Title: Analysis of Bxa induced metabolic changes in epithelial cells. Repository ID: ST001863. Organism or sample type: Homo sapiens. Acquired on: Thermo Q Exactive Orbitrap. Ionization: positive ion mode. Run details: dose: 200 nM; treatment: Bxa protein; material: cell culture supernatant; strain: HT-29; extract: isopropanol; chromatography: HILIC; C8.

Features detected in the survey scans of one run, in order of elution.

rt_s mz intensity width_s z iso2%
360 301.036 2.2e5 4 1 43
360 123.964 7.1e4 8 - -
360 339.207 6.2e4 4 - -
360 316.310 2.0e4 3 - -
360 199.085 1.2e5 5 1 -
360 112.051 9.7e4 4 - -
360 244.093 8.6e4 4 1 -
360 615.456 3.2e4 3 2 -
360 286.177 2.5e4 10 - -
360 302.269 2.4e4 27 - -
360 310.101 2.3e4 5 - -
361 138.066 1.5e5 5 1 -
361 397.043 4.0e4 3 - -
361 433.020 3.9e4 2 - -
361 354.174 2.2e4 4 - -
361 121.966 1.8e5 4 - -
361 260.009 9.7e4 5 1 45
362 443.049 4.3e4 4 - -
362 103.956 3.8e4 7 - -
362 208.170 2.7e4 5 - -
362 288.119 1.4e5 4 1 -
362 336.217 5.8e4 3 1 -
362 353.104 3.5e4 4 - -
362 288.301 3.9e4 2 - -
363 130.050 2.2e5 2 - -
363 360.162 7.8e4 2 1 -
363 712.701 2.2e4 2 - -
363 533.156 3.1e4 9 2 -
363 204.087 1.2e5 3 - -
363 360.163 1.0e5 7 1 -
363 202.180 3.9e4 5 - -
363 325.101 3.8e4 4 - -
363 325.124 3.8e4 4 - -
363 288.281 3.2e4 4 1 -
364 756.147 2.5e4 6 - -
364 370.202 2.4e4 3 - -
364 174.185 2.6e4 5 - -
364 221.096 7.5e4 4 1 -
364 353.128 3.5e4 10 - -
365 510.152 2.4e4 6 - -
365 704.272 2.2e4 6 - -
365 494.812 4.9e4 2 - -
365 523.187 3.8e4 6 - -
365 541.142 3.8e4 4 2 -
365 739.157 3.5e4 3 - -
365 426.213 3.5e4 5 1 -
365 223.060 2.3e4 7 - -
365 363.158 6.3e4 7 1 -
366 204.087 1.7e5 4 - -
366 211.060 3.5e4 8 1 -
366 291.096 3.4e4 5 - -
366 347.095 1.8e5 5 1 -
366 277.092 1.8e5 7 1 -
366 99.044 1.6e5 7 - -
366 509.148 1.2e5 6 - -
366 504.193 1.2e5 5 1 -
366 253.071 7.6e4 7 - -
366 181.071 6.5e4 7 1 -
366 356.116 5.4e4 11 - -
366 90.037 4.0e4 7 - -
366 90.038 3.5e4 7 - -
366 684.256 3.4e4 6 - -
366 109.028 1.6e5 7 1 -
366 247.081 8.8e4 7 1 -
366 168.065 3.9e4 6 - -
366 81.033 3.1e4 6 - -
366 312.196 2.3e4 4 - -
367 241.071 5.2e4 7 - -
367 115.039 4.4e4 7 - -
367 713.201 2.1e4 6 1 -
367 523.207 6.6e4 6 1 -
367 505.177 5.7e4 6 1 -
367 685.240 5.1e4 7 - -
367 361.135 5.0e4 6 - -
367 689.212 4.2e4 8 - -
367 487.166 4.2e4 6 - -
367 186.076 4.1e4 5 1 -
367 229.071 3.9e4 7 - -
367 671.201 2.9e4 5 - -
367 173.453 2.4e4 5 - -
367 432.172 2.0e4 8 - -
367 160.043 1.3e5 8 - -
367 272.085 2.9e4 7 - -
367 328.121 2.2e4 7 - -
368 396.035 1.2e5 4 - -
368 275.993 1.2e5 6 - -
368 738.152 9.6e4 6 - -
368 576.099 6.0e4 4 1 -
368 445.049 5.9e4 4 1 39
368 233.982 5.8e4 5 - -
368 294.003 5.5e4 3 - -
368 558.088 3.7e4 5 1 -
368 154.966 3.6e4 3 - -
368 414.046 3.3e4 4 - -
368 542.142 3.3e4 5 2 -
368 228.269 2.1e4 4 - -
368 707.222 1.7e5 19 - -
368 365.092 5.9e4 6 - -
369 558.307 2.3e4 4 - -
369 228.098 1.2e5 3 1 -
